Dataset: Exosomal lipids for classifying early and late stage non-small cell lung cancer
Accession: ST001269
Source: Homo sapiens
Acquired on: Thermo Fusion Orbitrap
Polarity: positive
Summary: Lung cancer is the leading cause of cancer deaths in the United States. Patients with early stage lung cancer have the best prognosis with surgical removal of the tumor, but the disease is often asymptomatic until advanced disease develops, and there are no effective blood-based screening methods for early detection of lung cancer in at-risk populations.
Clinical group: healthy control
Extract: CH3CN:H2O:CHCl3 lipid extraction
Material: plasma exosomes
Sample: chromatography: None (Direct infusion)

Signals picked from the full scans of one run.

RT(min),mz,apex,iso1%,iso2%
0.80,173.449,9.6e4,-,-
0.89,805.555,6.8e4,-,-
0.89,283.282,6.2e4,-,-
0.89,532.369,5.2e4,-,-
0.89,1213.780,4.1e4,-,-
0.98,606.406,5.7e4,-,-
0.98,441.788,5.5e4,-,-
0.98,521.343,4.9e4,-,-
0.98,816.703,4.7e4,-,-
1.07,688.551,6.8e4,-,-
1.07,795.609,5.0e4,-,-
1.07,437.193,4.8e4,-,-
1.07,590.411,4.2e4,-,-
1.07,697.581,3.6e4,-,-
1.25,1018.971,7.3e4,-,-
1.25,1213.740,5.5e4,-,-
1.34,810.601,8.9e5,-,-
1.34,697.658,3.0e5,-,-
1.34,1056.893,4.5e4,-,-
1.34,880.745,4.3e4,-,-
1.34,310.201,4.0e4,-,-
1.34,477.198,3.9e4,-,-
1.34,1334.020,3.8e4,-,-
1.43,354.337,2.3e5,-,-
1.43,746.646,8.8e4,-,-
1.43,711.548,5.9e4,-,-
1.43,239.162,4.9e4,-,-
1.43,1033.912,4.7e4,-,-
1.43,582.416,4.1e4,-,-
1.43,683.674,3.8e4,-,-
1.43,626.442,3.7e4,-,-
1.43,301.141,3.4e4,-,-
1.43,634.437,3.4e4,-,-
1.43,689.606,3.2e4,-,-
1.43,464.148,3.2e4,-,-
1.51,1321.162,5.1e4,-,-
1.51,336.251,4.2e4,-,-
1.51,696.607,4.1e4,-,-
1.51,468.441,4.0e4,-,-
1.60,686.418,4.1e4,-,-
1.60,714.619,3.6e4,-,-
1.69,808.585,3.5e5,-,-
1.69,1329.218,6.0e4,89,-
1.69,388.128,4.3e4,-,-
1.78,1010.924,5.0e4,-,-
1.78,386.275,3.7e4,-,-
1.78,673.611,3.3e4,-,-
1.78,732.610,3.0e4,-,-
1.87,299.314,6.1e4,-,-
1.87,742.575,4.5e4,-,-
1.87,701.642,3.7e4,-,-
1.96,376.319,1.5e5,-,-
1.96,624.847,6.0e4,-,-
1.96,339.348,4.3e4,-,-
1.96,692.835,4.3e4,-,-
2.05,431.247,4.7e4,-,-
2.05,1320.158,4.6e4,-,-
2.14,808.585,3.8e5,-,-
2.14,296.295,4.3e4,-,-
2.14,1011.927,3.9e4,-,-
2.23,338.342,7.4e6,-,-
2.32,669.558,4.7e4,-,-
2.32,223.064,4.3e4,-,-
2.41,759.638,5.5e4,-,-
2.50,682.640,4.8e4,-,-
2.50,597.092,4.0e4,-,-
2.59,701.410,4.5e4,-,-
2.68,544.340,4.9e4,-,-
2.68,837.620,4.4e4,-,-
2.77,740.552,5.2e4,-,-
2.86,634.876,1.4e5,-,-
2.86,362.926,9.0e4,-,-
2.86,1213.882,7.5e4,-,-
2.86,556.860,6.9e4,-,-
2.86,781.557,6.7e4,-,-
2.86,490.322,5.9e4,-,-
2.95,550.217,1.3e5,-,-
2.95,338.267,6.8e4,-,-
2.95,488.872,6.1e4,-,-
2.95,270.243,5.5e4,-,-
2.95,534.349,4.7e4,-,-
3.04,399.246,6.3e4,-,-
3.04,653.415,5.6e4,-,-
3.04,312.253,4.8e4,-,-
3.13,810.601,9.9e5,-,-
3.13,671.574,7.2e5,-,-
3.13,463.150,1.4e5,-,-
3.13,474.327,6.4e4,-,-
3.13,357.236,5.7e4,-,-
3.13,592.390,4.6e4,-,-
3.13,759.587,4.4e4,-,-
3.22,695.574,2.5e5,55,-
3.22,498.901,1.3e5,-,-
3.31,430.914,1.6e5,-,-
3.31,226.951,1.5e5,-,-
3.31,207.138,5.0e4,-,-
3.40,332.331,4.9e4,-,-
3.49,690.427,4.9e4,-,-
3.49,312.290,4.8e4,-,-
3.58,566.889,1.5e5,-,-
3.67,759.587,5.7e4,-,-
3.67,534.312,5.6e4,-,-
3.85,685.436,4.9e5,-,-
3.85,250.178,9.2e4,-,-
3.85,397.306,6.2e4,-,-
3.85,862.684,6.0e4,-,-
3.94,537.572,7.2e4,-,-
4.03,442.301,7.5e4,-,-
4.03,465.143,5.6e4,-,-
4.21,804.551,1.3e5,-,-
4.21,531.408,1.1e5,-,-
4.30,780.552,1.8e5,-,-
4.30,673.589,1.7e5,-,-
4.39,562.343,2.2e5,-,-
4.39,399.246,6.6e4,-,-
4.39,188.128,6.4e4,-,-
4.39,328.357,6.3e4,-,-
4.48,808.585,4.5e5,-,-
4.48,314.305,3.0e5,-,-
4.48,686.439,2.2e5,-,-
4.48,256.300,1.7e5,-,-
4.48,286.310,1.5e5,-,-
4.48,813.620,1.3e5,-,-
4.48,775.595,1.1e5,-,-
4.57,672.577,3.9e5,-,-
4.57,415.254,2.5e5,-,-
4.57,268.263,2.2e5,-,-
4.57,300.326,2.1e5,-,-
4.57,900.802,1.5e5,-,-
4.57,217.084,1.5e5,-,-
4.57,553.459,1.4e5,-,-
4.57,558.348,1.3e5,-,-
4.57,460.254,1.3e5,-,-
4.57,299.306,1.2e5,-,-
4.57,574.380,1.2e5,-,-
4.57,1213.444,1.0e5,-,-
4.57,599.444,9.9e4,-,-
4.57,602.375,9.2e4,-,-
4.57,1316.206,8.4e4,-,-
4.66,304.285,1.2e6,17,-
4.66,332.316,5.1e5,19,-
4.66,298.310,3.0e5,-,-
4.66,474.291,2.7e5,-,-
4.66,302.269,2.3e5,-,-
4.66,173.449,1.6e5,-,-
4.66,722.681,1.6e5,56,-
4.66,787.669,1.3e5,-,-
4.66,622.365,1.1e5,-,-
4.66,203.143,1.0e5,-,-
4.66,738.734,9.8e4,-,-
4.66,514.322,9.7e4,-,-
4.66,410.472,9.4e4,-,-
4.66,342.212,9.2e4,-,-
4.66,284.258,8.1e4,-,-
4.66,167.070,7.4e4,-,-
4.75,338.342,1.1e7,-,-
4.75,244.263,5.0e6,15,-
4.75,288.290,5.0e6,19,2
4.75,666.618,5.0e6,50,10
4.75,388.254,3.8e6,19,-
4.75,219.174,3.7e6,13,-
4.75,680.480,3.7e6,41,9
4.75,195.102,3.6e6,10,-
4.75,432.280,3.4e6,19,-
4.75,675.678,2.9e6,45,11
4.75,476.307,2.7e6,21,-
4.75,344.228,2.6e6,16,-
4.75,786.601,1.9e6,-,-
4.75,520.333,1.8e6,23,-
4.75,272.295,1.8e6,14,-
4.75,663.454,1.7e6,42,8
4.75,578.514,1.5e6,37,8
4.75,316.321,1.5e6,20,-
4.75,668.634,1.3e6,47,12
4.75,810.601,1.3e6,-,-
4.75,690.618,1.3e6,49,13
4.75,300.202,1.3e6,13,12
4.75,270.279,1.3e6,19,-
4.75,564.359,1.2e6,23,-
4.75,286.274,1.1e6,16,-
4.75,327.201,1.1e6,14,-
4.75,548.504,9.7e5,38,-
4.75,583.470,9.0e5,39,-
4.75,239.149,9.0e5,-,-
4.75,761.588,8.4e5,-,-
4.75,516.302,8.3e5,22,-
4.75,371.228,8.0e5,18,-
4.75,642.618,7.7e5,49,-
4.75,560.328,7.6e5,25,-
4.75,472.275,6.8e5,20,-
4.75,604.354,6.0e5,30,-
4.75,608.385,5.8e5,25,-
4.75,283.175,5.3e5,-,-
4.75,256.175,5.3e5,-,-
4.75,680.634,4.8e5,49,-
4.75,272.258,4.7e5,-,-
4.75,258.279,4.2e5,-,-
4.75,785.588,4.1e5,-,-
4.75,648.380,4.0e5,31,-
4.75,569.454,3.9e5,45,-
4.75,336.326,3.9e5,-,-
4.75,829.799,3.9e5,48,-
4.75,369.384,3.8e5,27,-
4.75,874.786,3.8e5,60,-
4.75,520.421,3.7e5,30,-
4.75,564.447,3.6e5,-,-
4.75,736.543,3.6e5,49,-
4.75,640.603,3.5e5,51,-
4.75,355.368,3.4e5,-,-
4.75,608.473,3.4e5,31,-
4.75,876.802,3.0e5,66,-
4.75,277.180,3.0e5,-,-
4.75,411.431,3.0e5,28,-
4.75,652.500,3.0e5,-,-
4.75,354.337,2.9e5,-,-
4.75,271.274,2.9e5,-,-
4.75,300.290,2.9e5,-,-
4.75,430.265,2.8e5,-,-
4.75,221.117,2.8e5,-,-
4.75,384.223,2.7e5,-,-
4.75,788.616,2.7e5,47,-
4.75,533.457,2.6e5,35,-
4.75,784.577,2.5e5,-,-
4.75,692.406,2.5e5,-,-
4.75,652.411,2.5e5,-,-
4.75,813.684,2.4e5,54,-
4.75,386.238,2.4e5,-,-
4.75,518.317,2.3e5,-,-
4.75,664.603,2.2e5,-,-
4.75,330.300,2.2e5,-,-
4.75,321.315,2.2e5,-,-
4.75,704.578,2.2e5,-,-
4.75,277.216,2.2e5,-,-
4.75,459.416,2.2e5,-,-
4.75,872.770,2.2e5,-,-
4.75,239.091,2.0e5,-,-
4.75,489.394,2.0e5,-,-
4.75,200.237,2.0e5,-,-
4.75,788.608,2.0e5,65,-
4.75,299.162,2.0e5,-,-
4.75,538.431,2.0e5,-,-
4.75,755.620,1.9e5,-,-
4.75,592.494,1.9e5,-,-
4.75,545.457,1.9e5,-,-
4.75,582.458,1.9e5,-,-
4.75,906.710,1.8e5,52,-
4.75,563.467,1.8e5,-,-
4.75,674.672,1.8e5,-,-
4.75,309.279,1.8e5,-,-
4.75,503.410,1.8e5,-,-
4.75,811.669,1.8e5,-,-
4.75,592.530,1.7e5,-,-
4.75,634.577,1.7e5,-,-
4.75,606.370,1.7e5,-,-
4.75,700.484,1.7e5,-,-
4.75,367.196,1.6e5,-,-
4.75,611.501,1.6e5,-,-
4.75,626.484,1.6e5,-,-
4.75,612.432,1.6e5,-,-
4.75,656.458,1.6e5,-,-
4.75,494.405,1.6e5,-,-
4.75,848.770,1.6e5,-,-
4.75,744.510,1.5e5,-,-
4.75,209.154,1.5e5,-,-
4.75,415.212,1.5e5,-,-
4.75,752.607,1.5e5,-,-
4.75,756.554,1.4e5,-,-
4.75,834.601,1.4e5,-,-
4.75,203.107,1.4e5,-,-
4.75,584.357,1.4e5,-,-
4.75,1194.818,1.4e5,-,-
4.75,682.671,1.4e5,-,-
4.75,740.552,1.4e5,-,-
4.75,360.238,1.4e5,-,-
4.75,734.570,1.4e5,-,-
4.75,393.297,1.4e5,-,-
4.75,597.449,1.3e5,-,-
4.75,738.647,1.3e5,-,-
4.75,610.489,1.3e5,-,-
4.75,490.322,1.3e5,-,-
4.75,411.222,1.3e5,-,-
4.75,654.640,1.3e5,-,-
4.75,559.472,1.3e5,-,-
4.75,788.537,1.3e5,-,-
4.75,568.406,1.3e5,-,-
4.75,654.515,1.3e5,-,-
4.75,696.687,1.2e5,-,-
4.75,566.463,1.2e5,-,-
4.75,418.265,1.2e5,-,-
4.75,736.433,1.2e5,-,-
4.75,228.232,1.2e5,-,-
4.75,283.263,1.2e5,-,-
4.75,496.304,1.2e5,-,-
4.75,402.270,1.1e5,-,-
4.75,486.327,1.1e5,-,-
4.75,995.986,1.1e5,-,-
4.75,522.436,1.1e5,-,-
4.75,333.283,1.1e5,-,-
4.75,534.312,1.1e5,-,-
4.75,459.280,1.0e5,-,-
4.75,530.354,1.0e5,-,-
4.75,323.170,1.0e5,-,-
4.75,281.211,1.0e5,-,-
4.75,352.321,1.0e5,-,-
4.75,258.170,1.0e5,-,-
4.75,304.261,1.0e5,-,-
4.75,346.295,9.6e4,-,-
4.75,731.741,9.6e4,-,-
4.75,920.804,9.6e4,-,-
4.75,1325.265,9.5e4,-,-
4.75,832.563,9.4e4,-,-
4.75,446.296,9.3e4,-,-
4.75,490.286,9.1e4,-,-
4.75,229.272,8.8e4,-,-
4.75,581.598,8.1e4,-,-
4.75,543.441,7.7e4,-,-
4.75,416.285,7.5e4,-,-
4.84,529.462,5.4e6,36,7
4.84,202.078,3.4e6,17,-
4.84,193.122,3.3e6,11,25
4.84,221.154,1.6e6,15,-
4.84,235.169,1.5e6,13,-
4.84,203.086,1.0e6,19,-
4.84,209.117,9.8e5,11,-
4.84,473.399,9.7e5,30,-
4.84,179.107,6.0e5,-,-
4.84,255.159,5.8e5,-,-
4.84,249.185,5.7e5,-,-
4.84,291.195,5.5e5,-,-
4.84,564.499,5.3e5,35,-
4.84,428.249,5.2e5,-,-
4.84,606.546,4.8e5,41,-
4.84,271.154,4.0e5,-,-
4.84,223.133,3.9e5,-,-
4.84,225.112,3.9e5,-,-
4.84,239.128,3.8e5,-,-
4.84,505.425,3.8e5,-,-
4.84,283.190,3.7e5,-,-
4.84,594.509,3.5e5,54,-
4.84,580.494,3.3e5,-,-
4.84,694.496,3.1e5,38,-
4.84,299.185,2.9e5,-,-
4.84,241.143,2.6e5,-,-
4.84,217.159,2.6e5,-,-
4.84,207.174,2.5e5,-,-
4.84,432.368,2.3e5,-,-
4.84,696.526,2.3e5,-,-
4.84,186.222,2.3e5,-,-
4.84,331.224,2.3e5,-,-
4.84,269.138,2.3e5,-,-
4.84,267.159,2.2e5,-,-
4.84,237.148,2.1e5,-,-
4.84,269.175,2.0e5,-,-
4.84,267.195,1.9e5,-,-
4.84,253.180,1.9e5,-,-
4.84,253.143,1.8e5,-,-
4.84,491.409,1.8e5,-,-
4.84,251.164,1.8e5,-,-
4.84,388.342,1.8e5,-,-
4.84,1057.916,1.8e5,70,-
4.84,620.561,1.7e5,-,-
4.84,225.148,1.6e5,-,-
4.84,285.170,1.6e5,-,-
4.84,850.786,1.5e5,54,-
4.84,417.369,1.5e5,-,-
4.84,333.204,1.5e5,-,-
4.84,295.190,1.4e5,-,-
4.84,522.452,1.4e5,-,-
4.84,281.175,1.4e5,-,-
4.84,670.510,1.4e5,-,-
4.84,233.154,1.4e5,-,-
4.84,303.193,1.4e5,-,-
4.84,255.123,1.4e5,-,-
4.84,452.278,1.4e5,-,-
4.84,263.164,1.3e5,-,-
4.84,227.128,1.3e5,-,-
4.84,223.096,1.3e5,-,-
4.84,265.180,1.3e5,-,-
4.84,1213.518,1.2e5,-,-
4.84,312.253,1.2e5,-,-
4.84,692.480,1.2e5,-,-
4.84,313.201,1.2e5,-,-
4.84,207.138,1.2e5,-,-
4.84,297.170,1.1e5,-,-
4.84,1055.900,1.1e5,-,-
4.84,211.096,1.0e5,-,-
4.84,275.162,9.8e4,-,-
4.84,340.285,9.7e4,-,-
4.84,618.406,8.7e4,-,-
4.84,271.118,8.7e4,-,-
4.84,650.396,8.5e4,-,-
4.84,280.263,8.0e4,-,-
5.21,204.092,3.0e2,-,-
5.31,204.084,7.8e3,-,-
5.31,200.062,1.0e3,-,-
5.41,202.078,5.1e5,-,-
5.41,189.070,3.5e3,-,-
5.41,205.101,2.5e3,-,-
5.41,192.093,7.1e2,-,-
5.41,201.077,2.6e2,-,-
